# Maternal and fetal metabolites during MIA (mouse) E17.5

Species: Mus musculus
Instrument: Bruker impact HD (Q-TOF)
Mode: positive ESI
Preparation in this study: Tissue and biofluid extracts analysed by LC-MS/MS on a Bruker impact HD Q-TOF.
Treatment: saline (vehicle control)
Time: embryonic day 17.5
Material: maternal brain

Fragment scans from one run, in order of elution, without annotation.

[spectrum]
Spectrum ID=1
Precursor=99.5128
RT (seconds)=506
m/z,intensity
74.938,1818
88.002,4490
88.023,3635
97.010,10000
98.008,5908

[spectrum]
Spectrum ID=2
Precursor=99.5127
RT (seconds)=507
m/z,intensity
74.935,818
78.997,1318
89.003,1455
90.002,1682
92.949,2181
96.015,2410
96.986,1273
97.010,10000
97.028,2590
98.000,1046

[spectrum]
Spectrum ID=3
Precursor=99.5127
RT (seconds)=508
m/z,intensity
89.003,886
92.947,305
96.008,776
97.010,10000

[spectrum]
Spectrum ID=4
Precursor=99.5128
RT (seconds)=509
m/z,intensity
74.937,993
88.002,958
88.080,922
97.009,10000
98.008,2446

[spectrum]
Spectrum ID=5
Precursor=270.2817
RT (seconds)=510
m/z,intensity
97.065,729
137.047,1755
147.077,861
159.119,729
172.112,695
186.079,994
189.960,927
191.177,729
214.164,1788
225.143,1622
251.203,629
254.242,530
258.828,629
270.278,10000

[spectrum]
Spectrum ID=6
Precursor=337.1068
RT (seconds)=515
m/z,intensity
119.088,695
152.100,530
162.907,695
233.896,795
244.959,828
259.062,1324
276.964,729
277.050,960
281.172,497
292.943,629
308.901,596
309.850,762
310.848,530
312.196,795
315.860,927
329.840,629
331.201,530
332.804,662
335.187,629
335.221,497
337.108,10000

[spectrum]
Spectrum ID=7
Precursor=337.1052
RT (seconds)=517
m/z,intensity
109.026,579
138.050,500
151.099,447
192.146,658
204.896,526
207.170,474
219.170,763
235.088,605
247.110,500
265.175,737
267.899,553
277.212,737
287.840,526
293.018,763
298.314,474
309.302,447
317.089,579
321.159,500
335.221,2106
337.109,10000

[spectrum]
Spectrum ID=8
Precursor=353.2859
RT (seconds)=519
m/z,intensity
95.011,1348
99.065,826
122.038,1478
144.993,1000
149.105,1130
167.993,913
182.874,956
216.915,956
217.901,652
225.107,913
277.220,1218
282.171,782
298.264,826
313.309,1044
314.007,1609
314.304,1348
316.719,782
331.269,1087
331.301,2261
350.959,696
351.216,1957
353.284,10000

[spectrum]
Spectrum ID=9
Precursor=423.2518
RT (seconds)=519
m/z,intensity
140.984,2200
147.001,1340
159.013,1340
174.992,7456
177.005,2852
189.007,3438
191.005,1409
203.020,1306
237.085,1478
258.112,1547
341.197,1581
359.209,4570
377.226,6562
379.220,2062
382.223,1581
395.228,10000
396.235,3127
397.231,3059
400.232,7769
401.241,2646
402.238,1753
421.223,2268

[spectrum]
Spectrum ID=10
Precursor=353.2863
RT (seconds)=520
m/z,intensity
80.950,753
117.070,1027
131.089,1027
132.098,616
140.031,685
140.063,799
149.055,479
181.046,457
295.246,571
307.222,479
313.293,571
313.324,799
329.838,616
330.850,479
331.234,799
331.305,1873
332.311,594
333.309,548
349.310,479
350.311,479
351.175,753
353.284,10000

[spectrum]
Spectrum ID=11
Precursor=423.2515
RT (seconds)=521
m/z,intensity
116.978,1267
155.043,1267
157.973,1267
158.991,1831
167.036,1444
173.011,1866
174.989,2218
176.987,1760
181.053,2148
186.018,1444
189.007,4189
191.003,1338
213.046,1936
341.156,1267
377.222,10000
378.227,1302
395.231,7568
397.229,1691
400.242,5317
401.232,2957
402.239,2571
418.261,1725

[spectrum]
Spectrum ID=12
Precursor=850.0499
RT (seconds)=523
m/z,intensity
184.077,332
245.944,674
299.931,443
348.966,403
368.983,312
471.285,342
543.969,372
553.013,362
582.315,463
655.972,765
675.983,936
694.006,332
695.979,583
807.837,342
807.856,372
807.928,342
808.000,10000
809.004,1570
809.438,332
810.012,563
847.295,352
850.051,3027

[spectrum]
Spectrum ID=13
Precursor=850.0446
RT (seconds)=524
m/z,intensity
158.041,535
163.028,424
184.080,1053
185.004,472
227.931,409
267.955,409
299.933,865
355.322,519
411.933,472
431.946,519
451.965,676
452.947,472
523.946,440
546.456,487
563.809,409
563.992,676
675.972,1337
684.026,440
808.010,10000
808.274,550
808.993,1431
850.051,4890

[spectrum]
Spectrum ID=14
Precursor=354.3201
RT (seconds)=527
m/z,intensity
97.105,1152
117.074,728
139.081,728
142.080,1061
148.086,606
149.137,757
151.069,757
183.168,667
188.915,667
225.183,757
253.040,818
282.227,757
295.279,757
311.081,757
312.325,757
312.350,728
331.301,3848
332.305,757
336.230,1061
349.310,1152
352.285,1152
354.320,10000

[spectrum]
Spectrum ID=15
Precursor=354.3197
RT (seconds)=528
m/z,intensity
78.009,893
111.119,1322
115.949,1107
131.089,1571
158.891,822
165.093,928
175.147,893
209.163,786
217.073,786
218.912,1036
310.080,1250
312.323,1536
313.300,1107
313.344,2107
321.283,893
323.215,786
331.307,3787
332.310,3679
339.303,893
349.313,2357
352.215,1393
354.319,10000

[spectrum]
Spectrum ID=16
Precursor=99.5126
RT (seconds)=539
m/z,intensity
88.005,4023
88.022,549
92.945,823
97.011,10000

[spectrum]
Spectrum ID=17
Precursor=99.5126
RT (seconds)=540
m/z,intensity
87.971,1187
88.004,3601
97.008,10000
97.028,1737
98.011,3940

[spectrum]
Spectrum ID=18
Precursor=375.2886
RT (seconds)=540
m/z,intensity
79.056,890
95.013,1483
142.988,847
180.917,805
186.888,551
205.913,678
231.982,720
247.010,847
328.723,890
330.328,805
336.816,763
352.812,593
355.066,763
358.285,890
373.224,593
373.300,1017
375.290,10000

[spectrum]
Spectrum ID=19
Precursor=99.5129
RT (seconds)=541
m/z,intensity
87.005,717
88.004,1851
89.001,1045
96.010,1522
97.009,10000

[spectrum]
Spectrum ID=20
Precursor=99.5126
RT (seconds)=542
m/z,intensity
78.999,811
89.001,649
96.009,892
97.010,10000
98.005,2378

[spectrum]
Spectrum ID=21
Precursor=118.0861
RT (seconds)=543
m/z,intensity
96.007,299
118.086,10000

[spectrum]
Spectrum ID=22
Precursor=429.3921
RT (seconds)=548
m/z,intensity
85.018,990
109.102,10000
110.102,1287
115.061,1238
127.110,4060
163.011,1337
194.915,1089
216.984,1486
217.881,1782
235.037,1188
364.766,1486
372.991,1534
380.783,1732
381.828,1039
382.859,1633
386.675,2129
388.717,1188
391.472,1089
393.348,1238
393.376,3516
411.389,1188
427.309,6089

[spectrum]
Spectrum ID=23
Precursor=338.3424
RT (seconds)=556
m/z,intensity
81.066,3171
95.086,6827
97.103,6093
114.096,9509
121.105,5121
128.106,10000
139.156,5364
140.149,6827
153.129,5850
153.167,6584
168.143,6827
206.036,6093
254.256,7804
270.273,4388
276.132,3657
292.845,4388
311.841,4633
321.310,6341
329.949,6827
336.116,6584
336.255,4879
336.689,4879

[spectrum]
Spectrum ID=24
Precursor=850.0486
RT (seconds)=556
m/z,intensity
153.044,403
176.139,361
184.075,1139
213.997,514
236.961,583
268.921,444
315.953,444
426.757,403
479.268,444
564.962,389
655.959,542
675.987,1111
693.988,514
805.538,555
807.676,611
808.002,10000
808.940,500
809.007,1528
810.426,542
846.539,611
846.701,444
850.045,3152

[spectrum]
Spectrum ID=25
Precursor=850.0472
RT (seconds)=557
m/z,intensity
87.041,398
143.071,321
165.946,334
173.076,334
236.967,424
245.934,385
247.938,501
299.937,347
314.040,449
543.962,616
561.987,372
566.921,372
583.977,475
655.936,449
675.977,655
746.767,347
808.000,10000
808.680,359
808.940,591
809.002,1271
846.703,372
850.048,3337

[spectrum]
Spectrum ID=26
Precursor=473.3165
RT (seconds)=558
m/z,intensity
134.047,751
173.039,1501
184.880,811
239.118,751
249.069,4805
250.997,660
254.981,571
305.087,721
305.129,6338
307.110,1021
354.798,781
359.036,630
361.195,9160
362.197,2192
417.262,5615
419.267,660
419.864,781
447.808,901
457.978,841
471.280,841
471.327,5073
473.321,10000

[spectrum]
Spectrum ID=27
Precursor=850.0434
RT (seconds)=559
m/z,intensity
99.081,450
164.114,425
190.069,375
194.074,363
245.941,526
264.877,363
339.293,388
389.305,601
409.009,463
431.956,851
443.320,400
451.954,500
476.169,400
543.959,551
635.962,388
675.989,1076
807.895,826
807.999,10000
809.005,1477
809.973,475
846.629,400
850.042,7822

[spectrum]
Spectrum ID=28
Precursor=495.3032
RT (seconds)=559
m/z,intensity
104.092,9092
123.054,6589
126.028,7497
133.974,5681
162.920,5908
184.072,8184
197.087,10000
211.186,6362
223.115,5227
233.902,6816
253.829,5908
270.775,5454
295.111,7724
322.229,8184
375.206,7497
380.767,5908
422.728,7043
430.739,6816
446.736,5227
451.761,6362
453.835,5227
493.222,5908

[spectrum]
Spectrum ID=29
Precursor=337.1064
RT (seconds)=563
m/z,intensity
97.091,1046
114.092,627
123.118,1004
134.028,963
190.978,879
193.120,1130
204.882,1171
212.196,879
220.883,753
242.848,670
259.012,795
308.859,586
321.267,795
332.838,1004
335.302,795
337.103,10000

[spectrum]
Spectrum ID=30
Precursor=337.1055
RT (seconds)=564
m/z,intensity
95.085,812
146.915,897
217.038,598
226.070,812
250.870,513
279.154,1239
288.905,812
289.286,854
294.316,1154
310.854,726
311.847,769
316.182,1410
319.255,940
328.876,897
329.263,1367
335.225,897
335.297,726
337.108,10000

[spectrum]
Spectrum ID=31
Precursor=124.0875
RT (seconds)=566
m/z,intensity
74.937,270
80.046,450
115.965,1277
124.089,10000

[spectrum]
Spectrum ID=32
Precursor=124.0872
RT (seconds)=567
m/z,intensity
116.975,988
124.087,10000

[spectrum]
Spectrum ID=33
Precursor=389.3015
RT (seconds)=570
m/z,intensity
74.984,925
80.947,565
142.994,514
170.108,463
184.887,411
217.058,463
251.769,643
261.215,565
265.020,720
271.917,488
299.116,643
321.242,309
337.162,437
340.802,514
353.243,540
363.820,360
382.236,643
387.202,4575
389.306,10000

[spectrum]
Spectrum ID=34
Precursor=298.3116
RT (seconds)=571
m/z,intensity
116.970,753
208.914,753
213.885,542
215.887,1235
224.004,783
234.900,693
251.253,964
251.904,632
251.952,1085
253.910,632
256.278,1085
258.912,482
267.235,723
268.897,723
271.849,422
275.100,512
276.187,723
281.284,813
282.283,753
296.289,1115
298.314,10000

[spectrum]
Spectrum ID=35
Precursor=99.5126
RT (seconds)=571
m/z,intensity
74.937,651
82.936,843
88.003,2988
89.005,843
97.010,10000
98.007,1111

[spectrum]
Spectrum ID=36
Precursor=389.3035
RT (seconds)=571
m/z,intensity
93.067,490
184.889,544
208.973,381
210.884,327
218.886,671
252.966,472
253.912,635
312.057,472
332.236,454
332.907,345
342.205,345
352.807,327
357.763,454
369.140,345
369.241,345
370.244,327
379.783,544
386.279,563
387.199,1143
387.219,1670
387.767,563
389.302,10000

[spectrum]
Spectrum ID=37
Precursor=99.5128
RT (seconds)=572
m/z,intensity
78.997,2471
88.005,3745
90.946,772
92.948,927
97.010,10000
97.130,502
98.008,2817

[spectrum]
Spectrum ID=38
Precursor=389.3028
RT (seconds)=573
m/z,intensity
135.898,603
149.027,365
192.879,571
223.106,540
223.185,428
225.084,397
238.895,302
242.912,317
248.954,413
261.072,302
275.751,397
307.195,413
314.825,333
325.866,349
351.363,587
357.745,381
370.272,365
372.335,333
376.750,905
387.202,1825
387.246,428
389.304,10000

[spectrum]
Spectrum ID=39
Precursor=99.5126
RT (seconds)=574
m/z,intensity
74.935,814
82.876,2441
92.948,1105
96.989,1395
97.010,10000
97.994,2325

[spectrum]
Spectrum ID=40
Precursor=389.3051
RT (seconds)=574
m/z,intensity
80.948,386
135.930,292
149.020,229
155.146,386
155.939,396
158.991,229
171.008,240
184.080,219
238.883,219
258.008,219
261.045,271
268.914,271
332.139,261
340.784,323
341.201,229
342.793,282
351.341,386
366.778,417
373.235,365
387.196,1189
387.371,282
389.303,10000

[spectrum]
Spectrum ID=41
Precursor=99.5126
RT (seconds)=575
m/z,intensity
88.005,1321
96.007,311
97.010,10000
98.009,1515

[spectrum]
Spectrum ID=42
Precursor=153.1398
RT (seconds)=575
m/z,intensity
95.079,909
96.077,1028
97.101,830
134.927,514
149.967,1028
153.137,10000

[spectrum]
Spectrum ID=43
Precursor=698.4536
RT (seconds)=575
m/z,intensity
87.041,1458
88.050,339
145.091,327
184.074,1118
196.111,389
206.130,327
241.179,389
254.255,440
258.161,327
285.170,414
287.190,427
497.023,352
518.486,339
529.888,327
617.327,591
645.431,352
654.909,352
675.947,691
695.544,402
695.968,1809
696.478,1420
698.453,10000

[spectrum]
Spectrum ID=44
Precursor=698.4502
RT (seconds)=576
m/z,intensity
81.031,217
87.043,1422
117.088,234
184.079,598
203.131,347
259.162,303
261.176,234
280.276,217
357.201,286
414.792,243
428.264,286
488.281,260
518.511,234
537.509,243
669.845,260
675.424,321
676.449,278
677.969,278
695.975,2915
696.472,1371
696.567,251
698.451,10000

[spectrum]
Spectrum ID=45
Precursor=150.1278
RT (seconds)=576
m/z,intensity
132.055,755
135.098,519
150.127,10000

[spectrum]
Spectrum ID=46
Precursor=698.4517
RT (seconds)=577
m/z,intensity
87.040,343
95.089,319
165.092,213
184.076,327
212.136,213
242.851,213
261.170,360
262.255,270
278.128,262
296.188,221
308.212,221
341.189,253
475.291,253
545.384,253
603.401,253
630.559,319
669.077,327
675.453,319
695.839,245
695.975,2708
696.470,1423
698.451,10000

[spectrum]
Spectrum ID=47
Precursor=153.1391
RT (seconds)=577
m/z,intensity
95.015,698
131.996,532
153.140,10000

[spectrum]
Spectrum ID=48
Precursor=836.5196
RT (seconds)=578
m/z,intensity
105.067,410
123.079,435
131.086,845
136.117,397
143.042,384
162.833,423
175.115,499
179.091,512
201.165,486
227.186,410
239.124,499
318.037,589
354.277,883
390.207,435
640.365,410
667.586,512
681.085,435
695.504,10000
696.508,7441
697.518,1024
698.513,435
836.521,7671

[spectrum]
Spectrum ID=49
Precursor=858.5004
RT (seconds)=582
m/z,intensity
120.968,853
144.087,1245
164.013,991
205.124,668
259.173,622
264.268,1682
266.788,806
278.866,853
669.485,1083
695.505,1313
696.513,668
699.908,760
717.487,5117
718.496,1428
719.484,1267
732.741,645
815.412,737
815.463,2443
816.474,1060
838.438,760
854.503,876
858.509,10000

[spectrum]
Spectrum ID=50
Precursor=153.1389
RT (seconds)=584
m/z,intensity
134.063,1320
135.064,760
135.923,880
153.141,10000

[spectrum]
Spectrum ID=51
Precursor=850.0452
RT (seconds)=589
m/z,intensity
151.070,450
175.987,836
183.136,387
184.056,387
228.929,387
229.138,399
279.999,637
298.735,424
339.946,475
422.762,399
440.119,437
451.956,712
543.671,462
543.952,612
563.969,1199
593.508,399
675.991,662
676.997,450
807.998,10000
809.005,3008
810.004,562
850.047,4106

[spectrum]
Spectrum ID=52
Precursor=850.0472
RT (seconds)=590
m/z,intensity
85.063,344
129.045,344
184.075,442
185.094,491
237.972,356
245.940,356
256.963,393
282.834,356
284.806,356
299.922,356
357.737,356
543.959,774
563.967,418
656.609,405
675.981,1315
802.466,467
806.536,491
807.874,602
807.912,516
808.001,10000
808.997,3047
850.055,2211

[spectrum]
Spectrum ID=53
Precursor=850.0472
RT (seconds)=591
m/z,intensity
115.013,633
118.088,689
173.991,540
184.073,2328
232.288,540
245.983,745
254.966,856
340.401,522
409.949,577
504.279,522
543.923,596
543.980,819
563.953,1489
564.980,801
661.612,577
669.485,652
675.976,1583
807.927,745
808.002,10000
808.989,1509
810.028,745
850.045,6016

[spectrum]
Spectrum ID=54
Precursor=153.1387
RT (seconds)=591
m/z,intensity
97.030,1007
113.072,720
153.140,10000

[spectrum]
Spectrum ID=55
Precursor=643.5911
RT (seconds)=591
m/z,intensity
81.031,1033
137.007,1185
158.037,729
171.018,2432
198.012,790
201.993,851
204.919,760
330.028,851
391.303,2128
392.310,1155
475.145,760
514.956,1094
536.669,821
556.605,790
583.899,821
625.413,790
632.810,760
640.410,3892
640.913,2615
641.420,2158
641.916,1033
643.594,10000

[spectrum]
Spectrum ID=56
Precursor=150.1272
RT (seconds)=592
m/z,intensity
113.056,742
116.969,522
150.126,10000

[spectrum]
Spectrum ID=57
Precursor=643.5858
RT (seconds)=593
m/z,intensity
118.994,1049
121.012,968
136.071,1169
137.011,1693
154.004,1049
155.021,2983
160.111,1371
165.128,1331
171.012,3708
172.005,1250
184.071,1008
218.154,1210
225.157,1331
388.939,1089
391.299,4355
475.832,1008
596.073,1049
627.990,1049
640.416,4839
640.911,3547
641.393,2137
643.593,10000

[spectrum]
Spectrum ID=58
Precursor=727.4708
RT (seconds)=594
m/z,intensity
87.044,1652
184.075,402
200.119,587
203.133,360
241.102,369
251.071,226
342.197,243
596.020,310
602.342,235
687.323,243
693.146,260
704.475,914
704.927,235
704.972,847
705.478,461
720.507,319
724.057,310
724.346,235
724.521,453
724.998,1550
725.498,2515
727.471,10000

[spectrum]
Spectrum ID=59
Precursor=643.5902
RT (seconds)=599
m/z,intensity
81.031,1094
97.101,1057
121.013,1057
133.061,1132
136.980,1283
137.007,2075
153.004,2944
155.017,1396
171.013,6455
172.012,1170
179.054,1283
202.008,1057
238.154,1094
391.307,3923
392.319,1245
453.297,1359
482.315,1283
595.427,1812
640.412,3435
640.913,4114
641.407,1660
643.584,10000

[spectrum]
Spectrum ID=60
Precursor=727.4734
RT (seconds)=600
m/z,intensity
87.045,295
127.904,276
184.072,535
203.127,323
258.163,276
287.182,286
309.236,258
337.106,267
415.229,406
542.981,267
573.353,258
593.313,267
675.951,599
681.471,295
698.942,258
704.986,415
705.496,267
708.885,276
720.162,276
724.994,2313
725.488,1410
727.471,10000
